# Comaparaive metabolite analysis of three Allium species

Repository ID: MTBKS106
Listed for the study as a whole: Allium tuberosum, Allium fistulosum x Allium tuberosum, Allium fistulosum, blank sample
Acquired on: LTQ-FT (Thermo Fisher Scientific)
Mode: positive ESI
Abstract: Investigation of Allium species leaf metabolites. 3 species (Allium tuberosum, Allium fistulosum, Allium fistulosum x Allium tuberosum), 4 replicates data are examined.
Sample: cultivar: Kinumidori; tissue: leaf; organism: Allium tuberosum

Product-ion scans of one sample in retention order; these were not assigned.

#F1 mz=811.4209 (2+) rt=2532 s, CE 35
[665.726,0.070]
[666.480,0.090]
[680.065,0.470]
[681.015,0.106]
[722.642,0.130]
[736.588,1.000]
[737.578,0.176]
[788.090,0.192]
[789.041,0.056]
[793.578,0.102]
[801.785,0.055]
[994.495,0.050]
[1065.478,0.068]
[1164.519,0.180]
[1165.532,0.098]
[1166.622,0.043]
[1221.595,0.062]

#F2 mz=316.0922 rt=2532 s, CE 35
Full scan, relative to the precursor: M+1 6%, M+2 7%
[158.941,0.060]
[174.148,0.056]
[208.073,0.047]
[241.094,0.111]
[250.290,0.078]
[257.250,0.049]
[258.135,0.086]
[259.137,0.050]
[260.960,0.373]
[265.032,0.128]
[269.322,0.080]
[273.074,0.336]
[274.895,0.110]
[278.970,0.087]
[280.165,0.224]
[288.038,0.178]
[295.296,0.045]
[297.338,1.000]
[298.269,0.167]
[300.998,0.136]
[307.303,0.280]
[308.662,0.180]

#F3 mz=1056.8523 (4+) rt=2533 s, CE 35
[410.365,0.145]
[632.610,0.107]
[650.391,0.114]
[853.098,0.171]
[918.690,0.454]
[919.531,0.198]
[969.376,0.114]
[1004.943,0.093]
[1186.177,0.104]
[1193.721,0.284]
[1194.552,0.369]
[1195.556,0.085]
[1215.396,0.161]
[1239.422,0.331]
[1260.482,0.152]
[1270.407,0.099]
[1272.416,1.000]
[1301.486,0.263]
[1349.582,0.120]
[1580.890,0.120]
[1736.777,0.097]
[1879.931,0.113]

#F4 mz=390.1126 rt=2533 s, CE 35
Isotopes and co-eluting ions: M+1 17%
[137.087,0.179]
[149.168,0.112]
[153.978,0.126]
[164.158,0.305]
[189.054,0.146]
[191.057,0.095]
[206.062,0.096]
[218.108,0.151]
[219.991,0.096]
[272.326,0.195]
[308.094,1.000]
[322.087,0.177]
[323.260,0.123]
[333.046,0.117]
[345.277,0.222]
[349.103,0.233]
[364.937,0.107]
[366.802,0.161]
[371.432,0.250]
[372.374,0.533]
[375.034,0.451]
[376.106,0.523]

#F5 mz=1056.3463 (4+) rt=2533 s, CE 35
[494.417,0.125]
[570.442,0.165]
[696.651,0.235]
[717.566,0.264]
[789.106,0.133]
[800.296,0.166]
[931.195,0.064]
[991.654,1.000]
[1024.615,0.088]
[1034.498,0.140]
[1037.937,0.055]
[1641.953,0.102]

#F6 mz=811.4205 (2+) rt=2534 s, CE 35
[665.794,0.085]
[666.551,0.063]
[680.084,0.442]
[681.010,0.108]
[722.652,0.142]
[736.549,1.000]
[737.493,0.146]
[788.083,0.172]
[788.987,0.043]
[793.272,0.053]
[801.672,0.072]
[1065.526,0.074]
[1164.527,0.171]
[1165.563,0.090]
[1221.633,0.080]

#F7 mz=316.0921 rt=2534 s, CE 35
[119.141,0.071]
[170.108,0.082]
[192.164,0.089]
[195.107,0.156]
[196.059,0.080]
[245.734,0.204]
[250.218,0.352]
[256.290,0.096]
[260.921,1.000]
[271.907,0.077]
[274.294,0.160]
[275.036,0.269]
[279.233,0.149]
[280.059,0.112]
[283.346,0.216]
[287.896,0.156]
[289.977,0.101]
[293.755,0.242]
[294.760,0.274]
[298.202,0.282]
[300.166,0.127]
[301.829,0.192]

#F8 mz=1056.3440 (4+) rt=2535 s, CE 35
[409.360,0.142]
[508.355,0.342]
[803.952,0.136]
[852.768,0.127]
[853.395,0.308]
[854.210,0.210]
[918.469,0.820]
[919.772,0.303]
[1185.501,0.135]
[1186.248,0.143]
[1194.069,0.533]
[1195.057,0.332]
[1210.518,0.194]
[1229.938,0.142]
[1239.226,0.697]
[1259.398,0.180]
[1260.226,0.386]
[1271.942,1.000]
[1272.623,0.792]
[1300.828,0.359]
[1474.432,0.133]
[1979.091,0.156]

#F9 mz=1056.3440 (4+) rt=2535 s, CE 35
[449.179,0.195]
[475.235,0.339]
[521.325,0.365]
[551.346,0.377]
[727.627,0.268]
[773.212,0.416]
[894.788,0.285]
[918.930,0.643]
[926.671,0.712]
[956.618,0.322]
[966.478,0.290]
[982.725,0.464]
[1027.219,0.581]
[1028.971,0.414]
[1135.185,1.000]
[1194.151,0.184]

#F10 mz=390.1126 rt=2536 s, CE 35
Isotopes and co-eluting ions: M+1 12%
[165.086,0.137]
[166.001,0.100]
[208.966,0.113]
[268.985,0.141]
[270.994,0.163]
[291.150,0.315]
[307.075,0.233]
[308.135,1.000]
[312.288,0.185]
[315.182,0.110]
[320.220,0.231]
[322.010,0.193]
[330.338,0.119]
[343.143,0.117]
[347.005,0.209]
[353.161,0.272]
[367.400,0.241]
[372.292,0.486]
[375.037,0.479]
[375.949,0.393]
[380.458,0.596]
[382.030,0.216]

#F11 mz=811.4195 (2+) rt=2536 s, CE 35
[665.844,0.089]
[666.568,0.069]
[680.100,0.453]
[681.020,0.098]
[722.685,0.118]
[727.867,0.055]
[736.589,1.000]
[737.561,0.154]
[787.865,0.083]
[788.523,0.137]
[793.202,0.065]
[801.735,0.046]
[994.465,0.043]
[1065.428,0.064]
[1066.544,0.047]
[1164.563,0.138]
[1165.571,0.097]
[1221.562,0.060]

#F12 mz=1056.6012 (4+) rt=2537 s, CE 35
[409.391,0.121]
[410.286,0.095]
[508.305,0.178]
[745.607,0.286]
[853.282,0.163]
[878.527,0.107]
[918.921,0.136]
[935.301,0.101]
[964.669,0.132]
[1000.044,0.151]
[1037.460,0.117]
[1102.705,0.102]
[1194.162,0.222]
[1259.916,0.620]
[1262.555,0.217]
[1272.037,1.000]
[1507.310,0.100]
[1509.594,0.159]
[1668.775,0.135]
[1685.840,0.098]
[1881.067,0.105]
[1979.849,0.144]

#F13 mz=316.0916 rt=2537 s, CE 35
[123.030,0.053]
[133.080,0.065]
[209.102,0.072]
[227.190,0.084]
[255.215,0.093]
[260.055,0.056]
[261.054,0.278]
[272.046,0.157]
[273.010,0.223]
[274.048,0.096]
[278.939,0.205]
[280.160,0.059]
[283.273,0.070]
[287.854,0.092]
[288.805,0.114]
[295.255,0.073]
[297.365,1.000]
[298.198,0.209]
[299.171,0.114]
[306.161,0.049]
[308.704,0.084]
[313.235,0.065]

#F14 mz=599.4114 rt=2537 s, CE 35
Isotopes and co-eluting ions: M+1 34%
[183.228,0.050]
[203.118,0.157]
[206.967,0.053]
[209.244,0.068]
[211.124,0.046]
[221.112,1.000]
[223.249,0.044]
[237.174,0.045]
[247.222,0.108]
[287.213,0.061]
[299.325,0.140]
[365.327,0.076]
[373.310,0.056]
[391.222,0.336]
[413.426,0.043]
[419.321,0.189]
[427.384,0.296]
[441.311,0.053]
[507.370,0.397]
[525.204,0.064]
[563.422,0.091]
[581.420,0.440]

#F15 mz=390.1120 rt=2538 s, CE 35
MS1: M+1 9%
[164.041,0.263]
[165.007,0.247]
[193.208,0.077]
[213.175,0.095]
[275.219,0.161]
[293.093,0.115]
[308.097,1.000]
[316.776,0.082]
[322.162,0.178]
[329.187,0.089]
[333.168,0.068]
[333.964,0.071]
[346.044,0.278]
[362.014,0.234]
[363.990,0.102]
[366.784,0.207]
[369.377,0.124]
[371.959,0.688]
[372.981,0.102]
[374.744,0.363]
[380.895,0.168]
[381.877,0.200]

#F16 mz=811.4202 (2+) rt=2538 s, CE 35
[666.069,0.107]
[679.842,0.292]
[680.615,0.300]
[722.425,0.060]
[723.086,0.091]
[727.599,0.042]
[736.588,1.000]
[737.511,0.189]
[788.108,0.176]
[788.992,0.043]
[792.897,0.041]
[793.693,0.068]
[1065.564,0.075]
[1164.495,0.151]
[1165.530,0.092]
[1221.576,0.071]
[1222.622,0.044]

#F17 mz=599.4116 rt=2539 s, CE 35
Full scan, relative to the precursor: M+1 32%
[183.058,0.066]
[203.142,0.129]
[207.212,0.051]
[221.108,1.000]
[247.261,0.103]
[261.255,0.050]
[299.290,0.144]
[327.305,0.056]
[365.162,0.086]
[373.297,0.075]
[391.313,0.380]
[419.406,0.129]
[425.371,0.046]
[427.376,0.206]
[441.383,0.052]
[453.314,0.061]
[506.761,0.070]
[507.430,0.302]
[525.391,0.051]
[543.321,0.060]
[563.495,0.068]
[581.443,0.372]

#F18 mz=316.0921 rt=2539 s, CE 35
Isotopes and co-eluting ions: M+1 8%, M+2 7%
[120.151,0.057]
[227.163,0.051]
[228.220,0.064]
[229.164,0.053]
[245.112,0.122]
[251.097,0.044]
[261.045,0.262]
[263.034,0.041]
[272.263,0.117]
[273.257,0.248]
[274.261,0.115]
[275.057,0.044]
[279.242,0.049]
[288.239,0.132]
[294.016,0.051]
[297.341,1.000]
[298.145,0.072]
[300.345,0.073]
[302.101,0.122]
[307.354,0.100]
[308.122,0.177]

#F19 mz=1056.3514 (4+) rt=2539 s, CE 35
[508.546,0.237]
[579.312,0.182]
[746.027,0.115]
[778.975,0.141]
[900.949,0.182]
[918.360,0.377]
[919.234,0.518]
[934.588,0.110]
[1014.388,0.153]
[1018.004,0.136]
[1110.369,0.121]
[1138.661,0.161]
[1193.865,0.418]
[1194.571,0.334]
[1238.814,0.810]
[1267.999,0.221]
[1272.232,1.000]
[1301.301,0.217]
[1358.118,0.102]
[1471.163,0.137]
[1506.725,0.236]
[1808.079,0.195]

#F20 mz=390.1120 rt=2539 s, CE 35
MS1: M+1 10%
[137.110,0.078]
[164.102,0.110]
[165.072,0.138]
[177.988,0.075]
[192.977,0.173]
[263.307,0.062]
[299.798,0.104]
[308.026,1.000]
[312.717,0.155]
[331.235,0.135]
[334.655,0.177]
[344.291,0.184]
[345.838,0.078]
[347.359,0.115]
[359.995,0.065]
[361.957,0.072]
[372.415,0.550]
[374.216,0.228]
[375.314,0.312]
[376.187,0.162]
[381.216,0.216]
[388.261,0.047]

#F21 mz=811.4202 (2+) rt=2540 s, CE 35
[665.930,0.082]
[666.660,0.065]
[680.075,0.432]
[681.053,0.086]
[722.635,0.136]
[736.624,1.000]
[737.525,0.152]
[788.175,0.227]
[789.034,0.048]
[793.665,0.071]
[801.721,0.066]
[1065.557,0.098]
[1066.504,0.046]
[1164.552,0.171]
[1165.553,0.108]
[1221.573,0.059]

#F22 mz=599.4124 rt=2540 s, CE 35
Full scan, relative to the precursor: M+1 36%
[181.234,0.050]
[183.225,0.057]
[203.224,0.120]
[209.218,0.072]
[211.202,0.046]
[221.192,1.000]
[235.168,0.045]
[247.233,0.103]
[287.293,0.066]
[299.270,0.092]
[301.219,0.043]
[365.309,0.092]
[373.283,0.066]
[391.337,0.424]
[419.260,0.155]
[427.364,0.192]
[441.347,0.043]
[507.395,0.377]
[525.325,0.053]
[543.392,0.042]
[563.533,0.078]
[581.308,0.354]

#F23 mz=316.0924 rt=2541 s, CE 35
[148.172,0.308]
[151.044,0.216]
[154.106,0.202]
[184.937,0.202]
[188.083,0.169]
[223.038,0.528]
[260.889,0.885]
[261.735,0.195]
[265.046,0.304]
[269.860,0.674]
[273.171,1.000]
[274.009,0.395]
[279.132,0.350]
[283.252,0.398]
[286.229,0.328]
[287.018,0.163]
[287.927,0.967]
[293.143,0.511]
[298.312,0.434]
[308.242,0.298]
[312.064,0.228]
[312.954,0.239]

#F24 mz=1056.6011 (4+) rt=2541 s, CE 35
[409.209,0.351]
[508.394,0.242]
[509.287,0.235]
[681.221,0.221]
[828.194,0.334]
[852.907,0.314]
[918.498,0.632]
[964.712,0.225]
[1029.148,0.358]
[1185.514,0.208]
[1194.296,0.397]
[1238.847,1.000]
[1259.508,0.519]
[1272.088,0.741]
[1272.725,0.350]
[1301.164,0.279]
[1344.278,0.257]
[1564.503,0.198]
[1630.530,0.383]
[1835.581,0.332]
[1880.393,0.218]
[1978.913,0.562]

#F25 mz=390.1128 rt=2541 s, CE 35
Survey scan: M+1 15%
[119.994,0.080]
[133.988,0.090]
[136.945,0.082]
[147.083,0.063]
[164.136,0.119]
[165.144,0.062]
[179.220,0.062]
[308.006,1.000]
[321.975,0.105]
[330.089,0.060]
[335.120,0.155]
[344.289,0.097]
[345.277,0.102]
[346.371,0.070]
[348.351,0.104]
[353.890,0.079]
[362.132,0.139]
[372.417,0.592]
[373.416,0.069]
[374.318,0.120]
[375.076,0.371]
[376.064,0.074]

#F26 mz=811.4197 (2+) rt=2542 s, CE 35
[665.711,0.081]
[666.556,0.127]
[680.107,0.845]
[681.037,0.153]
[722.681,0.233]
[727.650,0.069]
[728.406,0.046]
[736.374,1.000]
[737.047,0.880]
[737.949,0.064]
[788.149,0.378]
[789.137,0.085]
[793.591,0.136]
[801.624,0.118]
[994.470,0.055]
[1065.436,0.153]
[1066.498,0.087]
[1164.535,0.271]
[1165.593,0.154]
[1166.475,0.074]
[1221.605,0.121]
[1222.573,0.063]

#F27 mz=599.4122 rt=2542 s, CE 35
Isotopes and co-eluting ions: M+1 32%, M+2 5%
[181.164,0.048]
[183.172,0.051]
[185.133,0.048]
[203.204,0.123]
[207.238,0.059]
[209.263,0.068]
[211.229,0.045]
[221.118,1.000]
[247.231,0.124]
[275.003,0.046]
[299.215,0.133]
[365.330,0.086]
[373.285,0.064]
[391.376,0.287]
[419.331,0.102]
[427.355,0.184]
[441.307,0.047]
[453.372,0.074]
[507.344,0.420]
[543.257,0.051]
[563.311,0.054]
[581.332,0.406]

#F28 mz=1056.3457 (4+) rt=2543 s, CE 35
[409.256,0.191]
[410.538,0.115]
[574.556,0.129]
[650.310,0.178]
[789.301,0.126]
[852.813,0.118]
[918.182,0.134]
[964.595,0.102]
[1009.390,0.174]
[1098.758,0.113]
[1146.879,0.216]
[1193.908,0.583]
[1194.755,0.125]
[1215.555,0.212]
[1238.888,0.220]
[1250.629,0.129]
[1271.946,1.000]
[1300.493,0.101]
[1301.129,0.396]
[1360.693,0.224]
[1609.255,0.116]
[1879.595,0.178]

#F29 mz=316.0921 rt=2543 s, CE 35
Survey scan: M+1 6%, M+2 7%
[93.065,0.049]
[132.894,0.165]
[172.973,0.051]
[174.824,0.105]
[187.061,0.092]
[221.203,0.206]
[241.107,0.058]
[249.945,0.066]
[255.191,0.174]
[261.066,0.603]
[269.981,0.148]
[271.272,0.154]
[273.285,0.286]
[274.975,0.075]
[280.203,0.111]
[288.023,0.162]
[289.276,0.091]
[290.129,0.104]
[297.354,1.000]
[298.120,0.204]
[301.278,0.182]
[308.096,0.142]

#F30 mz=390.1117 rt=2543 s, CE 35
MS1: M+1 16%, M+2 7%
[137.110,0.233]
[164.081,0.285]
[165.066,0.299]
[183.069,0.121]
[221.771,0.088]
[247.144,0.110]
[271.164,0.085]
[308.024,1.000]
[309.022,0.203]
[321.928,0.270]
[330.315,0.224]
[334.192,0.083]
[334.992,0.106]
[345.406,0.134]
[346.152,0.106]
[360.424,0.163]
[371.202,0.401]
[372.441,0.295]
[374.185,0.297]
[374.946,0.300]
[380.832,0.672]
[382.405,0.148]

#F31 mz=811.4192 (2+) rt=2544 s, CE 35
[666.122,0.144]
[680.047,0.547]
[680.949,0.107]
[722.370,0.069]
[723.120,0.105]
[736.555,1.000]
[737.492,0.213]
[788.074,0.182]
[789.018,0.044]
[793.131,0.062]
[794.102,0.055]
[801.708,0.058]
[1065.525,0.095]
[1066.497,0.043]
[1164.540,0.168]
[1165.558,0.106]
[1166.575,0.042]
[1221.604,0.075]
[1222.706,0.047]

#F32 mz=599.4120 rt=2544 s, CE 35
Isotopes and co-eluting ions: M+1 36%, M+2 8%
[203.115,0.128]
[221.171,1.000]
[247.182,0.133]
[263.251,0.070]
[287.070,0.096]
[299.213,0.209]
[327.253,0.090]
[365.299,0.118]
[373.380,0.080]
[387.292,0.074]
[391.400,0.498]
[413.464,0.086]
[419.336,0.130]
[427.337,0.215]
[441.323,0.068]
[443.149,0.066]
[453.408,0.068]
[506.889,0.121]
[507.489,0.642]
[525.375,0.075]
[563.375,0.132]
[581.322,0.570]

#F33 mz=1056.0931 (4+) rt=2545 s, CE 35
[508.477,0.280]
[778.456,0.358]
[830.002,0.212]
[843.537,0.296]
[853.357,0.260]
[897.708,0.274]
[918.363,0.678]
[1004.834,0.225]
[1159.530,0.217]
[1193.761,0.401]
[1194.883,0.253]
[1238.875,0.295]
[1257.856,0.233]
[1259.755,0.221]
[1262.708,0.378]
[1272.283,0.982]
[1301.206,1.000]
[1313.104,0.302]
[1366.455,0.319]
[1579.486,0.302]
[1708.577,0.225]
[1786.885,0.211]

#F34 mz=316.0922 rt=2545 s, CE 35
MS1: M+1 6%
[135.140,0.207]
[144.184,0.172]
[157.829,0.265]
[167.019,0.215]
[173.160,0.255]
[217.157,0.230]
[259.879,0.388]
[260.860,0.917]
[271.225,0.171]
[272.099,0.329]
[273.224,0.518]
[273.981,1.000]
[278.187,0.431]
[280.989,0.241]
[283.148,0.214]
[288.160,0.471]
[293.318,0.291]
[298.147,0.902]
[301.253,0.324]
[302.013,0.327]
[306.849,0.220]
[307.867,0.753]

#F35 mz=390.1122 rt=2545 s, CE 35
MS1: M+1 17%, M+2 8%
[163.989,0.239]
[178.158,0.134]
[194.227,0.065]
[262.020,0.068]
[283.056,0.081]
[291.069,0.096]
[297.978,0.085]
[308.102,1.000]
[327.251,0.112]
[335.117,0.101]
[346.268,0.096]
[347.266,0.177]
[348.019,0.079]
[349.717,0.190]
[355.204,0.167]
[371.349,0.220]
[372.219,0.249]
[372.946,0.117]
[374.248,0.117]
[375.018,0.274]
[376.157,0.118]
[381.124,0.116]

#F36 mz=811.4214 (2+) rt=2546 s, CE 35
[666.054,0.118]
[679.813,0.256]
[680.480,0.274]
[722.459,0.077]
[723.104,0.055]
[727.911,0.043]
[736.592,1.000]
[737.527,0.146]
[787.892,0.095]
[788.542,0.090]
[793.225,0.048]
[793.984,0.053]
[801.726,0.058]
[1065.511,0.064]
[1164.540,0.149]
[1165.578,0.100]
[1221.598,0.057]
[1222.599,0.040]

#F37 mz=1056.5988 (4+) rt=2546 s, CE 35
[409.560,0.162]
[779.440,0.313]
[845.511,0.145]
[854.252,0.208]
[918.139,0.178]
[919.195,0.448]
[964.440,0.159]
[980.836,0.149]
[998.366,0.233]
[1024.018,0.761]
[1149.106,0.202]
[1193.608,0.331]
[1196.097,0.171]
[1256.801,0.377]
[1271.671,1.000]
[1272.278,0.179]
[1300.126,0.382]
[1426.632,0.293]
[1470.879,0.243]
[1608.528,0.292]
[1809.272,0.185]
[1979.024,0.630]

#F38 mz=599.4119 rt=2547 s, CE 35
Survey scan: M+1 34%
[181.121,0.068]
[203.226,0.118]
[207.174,0.071]
[209.237,0.106]
[221.152,1.000]
[223.199,0.084]
[247.086,0.124]
[263.237,0.059]
[287.269,0.099]
[299.274,0.164]
[313.227,0.101]
[339.335,0.109]
[365.297,0.103]
[387.343,0.121]
[391.261,0.325]
[419.239,0.131]
[427.385,0.217]
[431.234,0.078]
[507.296,0.824]
[543.328,0.069]
[563.442,0.066]
[581.401,0.523]

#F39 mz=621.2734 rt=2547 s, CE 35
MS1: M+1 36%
[533.275,0.043]
[561.277,1.000]
[562.282,0.202]
[589.219,0.101]
[593.288,0.297]
[594.302,0.063]

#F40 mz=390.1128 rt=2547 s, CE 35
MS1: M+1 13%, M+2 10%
[136.948,0.243]
[164.084,0.237]
[165.057,0.121]
[251.000,0.076]
[261.256,0.099]
[272.146,0.078]
[283.172,0.094]
[284.286,0.096]
[290.310,0.091]
[303.978,0.080]
[308.069,1.000]
[321.968,0.370]
[333.231,0.118]
[341.252,0.075]
[346.794,0.183]
[347.704,0.070]
[370.186,0.089]
[371.364,0.322]
[372.227,0.283]
[373.760,0.114]
[375.442,0.288]
[376.123,0.140]

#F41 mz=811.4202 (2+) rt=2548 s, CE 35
[666.073,0.097]
[680.062,0.439]
[680.987,0.098]
[722.618,0.133]
[727.713,0.068]
[736.590,1.000]
[737.519,0.195]
[788.101,0.208]
[789.128,0.047]
[792.843,0.040]
[793.467,0.049]
[801.744,0.064]
[1065.479,0.077]
[1066.552,0.042]
[1164.510,0.157]
[1165.531,0.106]
[1221.530,0.067]
[1222.529,0.050]

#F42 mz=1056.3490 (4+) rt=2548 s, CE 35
[409.164,0.246]
[820.588,0.446]
[852.885,0.818]
[918.175,0.548]
[1014.602,0.772]
[1022.391,0.342]
[1154.065,0.523]
[1188.544,0.585]
[1194.245,0.652]
[1196.478,0.388]
[1217.226,0.507]
[1259.748,0.284]
[1263.555,0.500]
[1265.182,0.261]
[1271.782,1.000]
[1272.502,0.674]
[1580.077,0.312]
[1594.311,0.731]
[1595.728,0.759]
[1878.988,0.343]
[1977.844,0.244]
[1979.251,0.510]

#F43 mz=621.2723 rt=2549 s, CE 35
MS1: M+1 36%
[533.249,0.044]
[561.278,1.000]
[562.271,0.181]
[589.252,0.106]
[593.264,0.289]
[594.369,0.069]

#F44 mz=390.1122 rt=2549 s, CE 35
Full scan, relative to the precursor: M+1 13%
[137.034,0.212]
[164.053,0.311]
[165.069,0.221]
[250.186,0.130]
[284.140,0.078]
[298.336,0.130]
[307.995,1.000]
[317.317,0.162]
[322.037,0.159]
[332.305,0.086]
[341.253,0.110]
[344.045,0.246]
[347.058,0.265]
[347.715,0.080]
[348.729,0.143]
[354.225,0.084]
[362.323,0.190]
[363.090,0.101]
[363.927,0.115]
[375.045,0.475]
[376.023,0.343]
[380.919,0.146]

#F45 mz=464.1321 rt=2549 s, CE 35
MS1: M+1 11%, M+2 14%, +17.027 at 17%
[192.874,0.325]
[194.133,0.157]
[195.120,0.801]
[209.160,0.728]
[210.225,0.190]
[211.151,0.191]
[226.838,0.213]
[267.038,0.225]
[268.324,0.170]
[317.055,0.209]
[323.855,0.350]
[324.829,0.294]
[336.397,0.195]
[383.296,0.181]
[418.078,0.219]
[420.439,0.272]
[425.379,0.172]
[427.720,0.166]
[445.433,1.000]
[446.427,0.479]
[449.962,0.285]
[455.325,0.177]

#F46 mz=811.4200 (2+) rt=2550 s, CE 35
[665.836,0.120]
[666.647,0.098]
[680.066,0.928]
[681.024,0.164]
[722.624,0.209]
[723.491,0.061]
[727.564,0.065]
[736.292,0.972]
[737.039,1.000]
[737.955,0.062]
[787.815,0.163]
[788.747,0.227]
[793.217,0.135]
[794.137,0.069]
[801.741,0.141]
[994.477,0.080]
[1065.466,0.101]
[1066.473,0.072]
[1164.504,0.312]
[1165.599,0.155]
[1221.587,0.105]
[1222.597,0.077]

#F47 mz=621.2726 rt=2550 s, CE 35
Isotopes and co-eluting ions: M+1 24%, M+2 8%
[533.322,0.051]
[561.305,1.000]
[562.345,0.162]
[589.273,0.093]
[593.312,0.286]
[594.257,0.049]

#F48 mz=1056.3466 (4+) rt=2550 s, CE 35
[409.140,0.216]
[508.592,0.197]
[688.194,0.183]
[705.921,0.149]
[838.646,0.245]
[853.141,0.260]
[854.050,0.364]
[918.417,0.609]
[964.512,0.163]
[991.028,0.144]
[1194.217,0.499]
[1215.321,0.360]
[1239.059,0.788]
[1259.960,0.239]
[1271.875,1.000]
[1272.693,0.246]
[1281.908,0.197]
[1301.018,0.345]
[1416.310,0.129]
[1473.558,0.119]
[1570.902,0.158]
[1630.219,0.217]

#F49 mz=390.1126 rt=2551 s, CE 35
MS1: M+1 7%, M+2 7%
[164.005,0.277]
[165.095,0.395]
[264.141,0.106]
[273.198,0.271]
[276.304,0.511]
[306.238,0.211]
[307.889,1.000]
[321.937,0.346]
[328.060,0.268]
[331.264,0.121]
[332.239,0.109]
[334.868,0.236]
[345.090,0.142]
[347.150,0.397]
[358.875,0.278]
[360.192,0.184]
[362.252,0.161]
[371.190,0.283]
[372.276,0.743]
[380.734,0.320]
[381.398,0.154]
[390.116,0.203]

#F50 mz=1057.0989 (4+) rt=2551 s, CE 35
[409.350,0.171]
[508.351,0.138]
[853.092,0.087]
[854.137,0.080]
[855.321,0.060]
[918.448,0.139]
[919.196,0.499]
[964.659,0.116]
[1193.921,0.200]
[1194.832,0.111]
[1195.791,0.066]
[1215.783,0.107]
[1239.284,0.264]
[1259.378,0.097]
[1260.193,0.099]
[1272.419,1.000]
[1300.919,0.098]
[1301.596,0.215]
[1344.509,0.094]
[1507.422,0.160]
[1879.946,0.076]
[1979.013,0.070]

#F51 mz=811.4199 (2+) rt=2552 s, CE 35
[665.787,0.081]
[666.540,0.114]
[679.889,0.401]
[680.546,0.383]
[722.692,0.164]
[727.663,0.046]
[736.377,1.000]
[737.021,0.841]
[738.006,0.047]
[788.127,0.299]
[789.133,0.065]
[793.225,0.093]
[794.179,0.061]
[801.728,0.098]
[994.479,0.061]
[1065.463,0.105]
[1066.513,0.073]
[1164.547,0.221]
[1165.589,0.138]
[1166.602,0.056]
[1221.576,0.098]
[1222.467,0.054]

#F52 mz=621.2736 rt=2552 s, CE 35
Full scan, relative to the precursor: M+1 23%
[533.332,0.051]
[561.359,1.000]
[562.315,0.159]
[589.293,0.088]
[593.330,0.269]
[594.381,0.057]

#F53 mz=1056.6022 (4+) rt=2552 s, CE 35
[409.318,0.333]
[655.159,0.159]
[756.213,0.136]
[769.350,0.259]
[803.163,0.273]
[817.731,0.283]
[853.190,0.291]
[918.731,0.479]
[1117.928,0.194]
[1162.156,0.226]
[1193.836,0.837]
[1215.485,0.421]
[1239.019,0.278]
[1259.478,0.471]
[1263.114,0.263]
[1272.155,1.000]
[1301.199,0.290]
[1309.766,0.139]
[1366.890,0.146]
[1473.564,0.179]
[1512.514,0.154]
[1756.393,0.135]

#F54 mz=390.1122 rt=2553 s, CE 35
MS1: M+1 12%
[150.055,0.077]
[153.156,0.070]
[163.955,0.305]
[165.061,0.344]
[276.312,0.158]
[279.189,0.160]
[297.353,0.077]
[298.133,0.174]
[308.057,1.000]
[310.109,0.110]
[321.850,0.440]
[329.363,0.116]
[347.371,0.153]
[348.326,0.189]
[348.943,0.119]
[368.814,0.075]
[371.375,0.343]
[372.179,0.284]
[374.429,0.074]
[375.140,0.289]
[376.021,0.217]
[380.860,0.421]

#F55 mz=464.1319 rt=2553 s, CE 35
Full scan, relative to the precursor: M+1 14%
[193.045,0.339]
[194.015,0.168]
[194.982,1.000]
[207.978,0.287]
[209.132,0.805]
[210.111,0.339]
[261.188,0.144]
[267.184,0.372]
[279.120,0.237]
[282.194,0.140]
[307.275,0.121]
[324.041,0.168]
[371.275,0.151]
[393.212,0.164]
[419.112,0.305]
[419.743,0.181]
[426.180,0.349]
[427.309,0.146]
[440.856,0.333]
[446.458,0.746]
[448.948,0.624]
[454.926,0.579]

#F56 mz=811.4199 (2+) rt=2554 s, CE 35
[665.815,0.120]
[666.589,0.119]
[680.077,0.889]
[681.054,0.183]
[722.626,0.236]
[727.520,0.047]
[736.286,1.000]
[736.919,0.835]
[737.538,0.226]
[787.910,0.186]
[788.591,0.214]
[792.763,0.049]
[793.666,0.134]
[801.767,0.103]
[994.440,0.069]
[1065.492,0.120]
[1066.503,0.077]
[1164.536,0.290]
[1165.588,0.186]
[1166.586,0.054]
[1221.531,0.107]
[1222.582,0.099]

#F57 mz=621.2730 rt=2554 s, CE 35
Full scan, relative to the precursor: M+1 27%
[533.320,0.048]
[561.298,1.000]
[562.269,0.181]
[589.193,0.115]
[593.325,0.281]
[594.370,0.075]

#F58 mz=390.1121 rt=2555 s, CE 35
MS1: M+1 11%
[149.870,0.044]
[164.158,0.062]
[207.147,0.049]
[269.181,0.047]
[297.888,0.195]
[307.822,1.000]
[320.665,0.060]
[321.853,0.167]
[331.112,0.046]
[344.199,0.114]
[347.169,0.204]
[348.149,0.107]
[349.176,0.148]
[353.295,0.076]
[358.304,0.047]
[363.206,0.067]
[366.119,0.104]
[372.132,0.284]
[374.157,0.121]
[380.664,0.216]
[381.310,0.191]

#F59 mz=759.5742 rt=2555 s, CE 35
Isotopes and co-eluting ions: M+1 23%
[350.651,0.214]
[444.336,0.125]
[478.553,1.000]
[479.786,0.327]
[496.266,0.627]
[497.171,0.210]
[502.546,0.334]
[503.651,0.337]
[517.191,0.280]
[550.308,0.169]
[558.755,0.201]
[576.512,0.208]
[587.501,0.365]
[602.081,0.141]
[677.460,0.129]
[679.320,0.105]
[683.757,0.163]
[700.889,0.446]
[701.896,0.245]
[717.311,0.184]
[726.532,0.340]
[741.192,0.445]

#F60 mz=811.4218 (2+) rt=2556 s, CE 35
[666.048,0.233]
[680.116,0.846]
[680.928,0.153]
[722.651,0.230]
[728.089,0.067]
[736.356,0.982]
[737.049,1.000]
[737.963,0.064]
[788.134,0.325]
[789.106,0.063]
[793.152,0.119]
[794.053,0.060]
[801.719,0.114]
[994.510,0.054]
[995.463,0.048]
[1065.518,0.125]
[1066.564,0.060]
[1164.538,0.271]
[1165.585,0.183]
[1166.637,0.069]
[1221.616,0.115]
[1222.575,0.083]
